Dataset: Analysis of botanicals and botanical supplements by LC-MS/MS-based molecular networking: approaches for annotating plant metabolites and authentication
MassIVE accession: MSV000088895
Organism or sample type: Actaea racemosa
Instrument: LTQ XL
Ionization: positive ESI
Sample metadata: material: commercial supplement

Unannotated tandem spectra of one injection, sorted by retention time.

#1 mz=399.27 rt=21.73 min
big peaks: 286.15; 369.76; 380.34; 381.29
mid-size peaks: 137.03; 142.69; 172.08; 304.15; 311.23; 331.13; 341.01; 352.18; 360.05; 360.90; 366.37; 367.31; 390.23
small peaks: 223.11; 225.37; 237.21; 241.08; 251.21; 265.23; 287.31; 325.34; 338.05; 339.16; 342.10; 343.05; 346.61; 348.76; 355.08; 363.36; 376.92; 383.83; 390.98

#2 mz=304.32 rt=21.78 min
big peaks: 212.24
mid-size peaks: 90.98; 241.28; 242.25
small peaks: 240.29; 286.17

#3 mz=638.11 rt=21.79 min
big peaks: 259.59; 285.27; 336.98; 393.44; 397.31; 411.23; 420.36; 455.21; 469.42; 487.41; 494.00; 505.30; 577.62; 579.54; 594.69; 605.52; 607.71; 615.11; 616.09; 619.40; 620.34; 625.52; 626.41; 628.29; 629.03
mid-size peaks: 366.35; 435.47; 451.40; 475.21; 507.39; 522.27; 538.43; 578.71; 580.52; 606.37; 608.33

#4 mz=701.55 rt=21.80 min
big peaks: 640.49; 641.52
mid-size peaks: 642.45; 701.52
small peaks: 623.45; 639.50; 683.54; 684.50

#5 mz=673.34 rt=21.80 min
big peaks: 557.28; 587.51; 611.56; 643.37; 655.54
mid-size peaks: 293.09; 444.53; 497.42; 511.35; 523.30; 541.47; 553.38; 583.44; 585.40; 599.90; 604.87; 612.53; 613.51; 615.46; 627.29; 629.19; 637.30; 644.45; 654.54; 657.73; 673.58
small peaks: 192.10; 270.56; 405.50; 542.47; 595.38; 601.63; 602.53; 641.42; 656.61; 661.10

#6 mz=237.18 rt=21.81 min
big peaks: 137.08; 177.10; 178.96; 191.02; 193.04; 194.96; 205.07; 206.95; 219.14
mid-size peaks: 113.01; 119.26; 123.03; 180.09; 181.01; 201.19; 209.17; 218.43; 221.39; 223.02
small peaks: 95.02; 108.96; 124.86; 132.78; 137.90; 138.93; 143.92; 149.06; 156.81; 164.67; 194.04; 208.06; 222.20

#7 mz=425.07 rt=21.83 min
big peaks: 267.22; 351.32; 357.21; 365.25; 393.39; 407.30
mid-size peaks: 197.14; 211.03; 218.90; 234.98; 237.13; 251.20; 252.99; 278.41; 279.28; 281.33; 288.95; 291.43; 293.27; 295.32; 305.36; 323.33; 325.20; 337.37; 363.21; 364.28; 366.78; 367.50; 379.30; 392.33; 394.36; 406.31; 415.47
small peaks: 223.17; 307.22; 389.88

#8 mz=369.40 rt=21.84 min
big peaks: 222.94; 281.17; 286.18; 295.21; 304.16; 309.24; 337.30; 351.16; 360.85
mid-size peaks: 173.10; 179.11; 227.22; 237.06; 239.09; 241.07; 253.06; 255.17; 265.68; 267.25; 278.94; 279.69; 291.21; 292.99; 301.07; 310.93; 312.62; 318.78; 323.20; 327.27; 333.11; 334.71; 336.31; 351.90; 353.50; 354.96; 359.87

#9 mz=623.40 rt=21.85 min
big peaks: 291.69; 372.47; 461.16; 489.82; 527.24; 555.09; 563.57; 565.35; 591.43; 604.65; 605.42; 606.53
mid-size peaks: 251.95; 319.34; 322.41; 353.37; 355.43; 364.47; 394.35; 411.34; 437.43; 472.63; 477.21; 510.14; 525.65; 547.74; 549.38; 551.65; 556.07; 561.48; 562.79; 564.54; 566.34; 594.06; 602.16; 614.56

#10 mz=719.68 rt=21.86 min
big peaks: 659.50; 675.56; 701.47
mid-size peaks: 615.52; 641.47; 642.55; 660.55; 676.62; 702.63
small peaks: 457.39; 569.41; 587.38; 657.56; 661.49; 719.55

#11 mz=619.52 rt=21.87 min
big peaks: 397.42; 433.43; 451.40; 529.40; 583.39
mid-size peaks: 245.23; 379.30; 415.45; 469.38; 487.32; 543.52; 601.42; 602.55
small peaks: 203.16; 213.17; 257.18; 281.10; 309.24; 311.41; 351.29; 353.39; 361.43; 393.25; 405.44; 411.36; 461.45; 565.54; 600.59; 612.45

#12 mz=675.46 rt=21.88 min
big peaks: 559.48; 645.43; 657.36
mid-size peaks: 374.00; 465.51; 509.34; 543.54; 557.65; 558.43; 560.21; 599.80; 612.58; 614.36; 615.53; 617.54; 628.31; 631.72; 643.40; 644.44; 646.49; 656.25; 658.44; 659.64; 660.70; 664.22; 665.20; 675.74
small peaks: 284.17; 337.32; 447.37; 541.49; 542.61; 613.55; 629.32; 637.58; 653.13

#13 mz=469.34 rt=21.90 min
big peaks: 451.30
mid-size peaks: 379.36; 397.36; 433.40
small peaks: 201.16; 381.22; 393.41; 395.37; 405.40; 409.30; 411.33; 415.41; 425.06; 437.46; 439.45

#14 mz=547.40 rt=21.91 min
big peaks: 379.42; 397.46
mid-size peaks: 239.15; 311.34; 329.26; 353.38; 361.43; 415.33; 529.45
small peaks: 183.04; 237.39; 249.08; 253.27; 257.08; 267.07; 285.22; 291.48; 293.34; 331.21; 333.28; 335.30; 343.45; 375.12; 396.79; 412.15; 425.37; 459.28; 472.71; 478.90; 487.39; 489.44; 511.39; 515.31; 516.73; 528.81; 537.65

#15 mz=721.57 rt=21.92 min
big peaks: 627.36; 628.42
mid-size peaks: 567.50; 569.32; 571.42; 587.25; 609.41; 642.48; 644.97; 660.49; 661.55; 675.53; 676.53; 702.51; 703.52
small peaks: 437.38; 477.34; 495.36; 523.34; 525.37; 549.41; 570.36; 572.27; 585.49; 588.47; 589.46; 597.42; 604.86; 610.43; 616.51; 643.50; 645.98; 657.53; 673.35; 677.57

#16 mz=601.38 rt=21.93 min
big peaks: 433.46; 451.41; 469.35; 583.51
mid-size peaks: 345.16
small peaks: 178.87; 211.28; 239.34; 241.06; 245.00; 263.23; 293.17; 309.18; 311.35; 321.39; 335.49; 348.99; 359.23; 361.33; 379.50; 415.35; 423.37; 431.04; 449.45; 555.54; 558.29; 565.34; 568.32; 570.25; 573.45

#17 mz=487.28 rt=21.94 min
big peaks: 397.37; 433.47; 450.41; 451.43; 468.42; 469.44; 478.33
mid-size peaks: 211.19; 227.37; 242.30; 245.17; 355.19; 357.36; 360.98; 363.16; 368.67; 371.14; 381.66; 382.27; 396.44; 411.37; 412.39; 415.30; 418.85; 427.31; 429.24; 431.78; 432.49; 439.68; 443.40; 454.38; 455.34; 457.07; 461.07; 465.26; 477.26

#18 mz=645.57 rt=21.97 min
big peaks: 585.45
mid-size peaks: 435.42; 453.44; 627.55
small peaks: 417.59; 495.44; 499.25; 511.82; 513.46; 514.56; 521.45; 529.27; 570.16; 577.49; 586.70; 599.29; 601.44; 628.29; 636.08

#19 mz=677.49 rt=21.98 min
big peaks: 659.50
mid-size peaks: 270.77; 323.99; 360.97; 363.06; 413.39; 449.14; 467.42; 485.55; 497.46; 507.00; 545.52; 560.44; 572.14; 575.41; 586.95; 587.62; 589.50; 595.90; 608.89; 610.60; 615.08; 615.72; 617.52; 618.71; 633.58; 634.80; 641.48; 646.65; 647.99; 648.88; 655.56; 657.57; 658.48; 668.90; 677.55

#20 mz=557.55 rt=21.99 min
big peaks: 199.16; 302.41; 309.23; 453.54; 497.35; 499.44; 525.49; 527.64; 539.40; 542.43; 547.97; 550.51
mid-size peaks: 188.14; 232.04; 253.16; 292.81; 294.37; 298.62; 325.26; 336.60; 353.28; 365.82; 395.47; 407.82; 439.37; 457.24; 467.46; 489.09; 490.28; 494.49; 498.75; 511.44; 513.19; 516.59; 526.48; 531.58

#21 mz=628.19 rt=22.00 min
big peaks: 351.95; 496.38; 537.65; 539.35; 560.93; 567.41; 568.30; 581.45; 583.48; 589.09; 595.39; 602.68; 606.55; 609.51; 610.63
mid-size peaks: 266.35; 325.11; 355.41; 359.31; 370.40; 455.46; 459.32; 465.47; 477.70; 501.94; 510.00; 531.30; 546.48; 558.69; 560.19; 569.40; 578.53; 582.33; 591.55; 611.28; 612.04

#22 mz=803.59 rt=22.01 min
big peaks: 641.42; 743.51; 803.60
mid-size peaks: 642.58; 742.67; 744.50; 785.59
small peaks: 623.60; 625.42; 660.68; 671.55; 683.83; 685.48; 717.51; 718.53; 725.71; 734.80; 745.51; 756.70; 757.53; 770.57; 773.07; 784.93; 786.56; 793.31; 794.44

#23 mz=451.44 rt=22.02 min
big peaks: 433.38
mid-size peaks: 393.16; 405.42; 415.38; 423.45; 441.97
small peaks: 237.19; 239.26; 255.31; 283.28; 291.28; 293.41; 309.38; 317.32; 321.44; 323.30; 335.23; 337.25; 349.42; 361.25; 363.41; 375.34; 377.20; 379.46; 381.29; 387.41; 391.39; 407.34; 419.28; 421.42

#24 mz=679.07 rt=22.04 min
big peaks: 659.57; 660.52
mid-size peaks: 432.48; 449.25; 450.40; 467.18; 468.44; 498.55; 529.42; 618.45; 619.52; 639.38; 648.80; 658.20; 661.50; 669.33
small peaks: 313.61; 325.87; 338.72; 366.42; 414.59; 486.39; 530.33; 546.33; 582.47; 591.59; 600.27; 604.49; 610.91; 632.31; 642.42; 643.06; 646.38; 647.86; 655.98; 670.17

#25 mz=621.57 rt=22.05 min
big peaks: 435.49; 451.25; 452.42; 453.47; 531.53; 585.60; 603.55; 604.65
mid-size peaks: 246.17; 279.85; 289.38; 363.16; 380.50; 381.47; 397.39; 398.34; 399.46; 415.51; 417.48; 433.45; 434.41; 470.36; 471.32; 487.10; 487.86; 488.70; 489.52; 529.89; 530.70; 545.53; 549.55; 552.95; 584.63; 589.37; 602.24; 612.64

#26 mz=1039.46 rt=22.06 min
big peaks: 659.49; 660.56; 927.29; 972.33; 977.34; 978.63; 979.60; 991.31; 993.38; 994.61; 1010.59; 1019.39; 1023.25; 1025.67
mid-size peaks: 628.70; 641.66; 662.56; 691.29; 732.08; 831.86; 846.78; 862.05; 877.91; 890.23; 895.46; 947.68; 967.50; 970.83; 987.70; 1002.25; 1007.52; 1008.50; 1016.80; 1020.24; 1027.15; 1031.55

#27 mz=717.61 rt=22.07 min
big peaks: 657.49
mid-size peaks: 585.45; 656.66; 659.49
small peaks: 567.47; 583.48; 699.42

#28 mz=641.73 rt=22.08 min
big peaks: 583.39; 584.40; 624.66; 641.55
mid-size peaks: 329.25; 336.66; 509.30; 569.48; 581.61; 582.56; 588.25; 611.05; 623.36; 632.75; 633.49
small peaks: 250.43; 349.15; 362.19; 369.65; 395.43; 396.52; 415.32; 441.13; 451.16; 456.50; 467.48; 483.55; 493.21; 494.32; 525.41; 526.69; 527.39; 541.52; 570.55; 577.44; 609.61

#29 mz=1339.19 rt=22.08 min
big peaks: 659.57; 660.62; 1235.27; 1276.40; 1314.85; 1317.65; 1320.31; 1321.07; 1321.99; 1323.30; 1325.47
mid-size peaks: 670.58; 700.65; 701.59; 702.56; 774.47; 1006.73; 1088.24; 1129.02; 1195.70; 1206.48; 1246.34; 1261.81; 1272.81; 1279.23; 1281.60; 1282.52; 1291.03; 1292.37; 1302.41; 1305.44; 1316.12
small peaks: 643.78; 703.55; 1137.03; 1284.95

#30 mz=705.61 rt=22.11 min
big peaks: 644.59; 645.49
mid-size peaks: 643.69; 686.50; 687.57
small peaks: 572.51; 586.50; 626.43; 627.48; 646.59
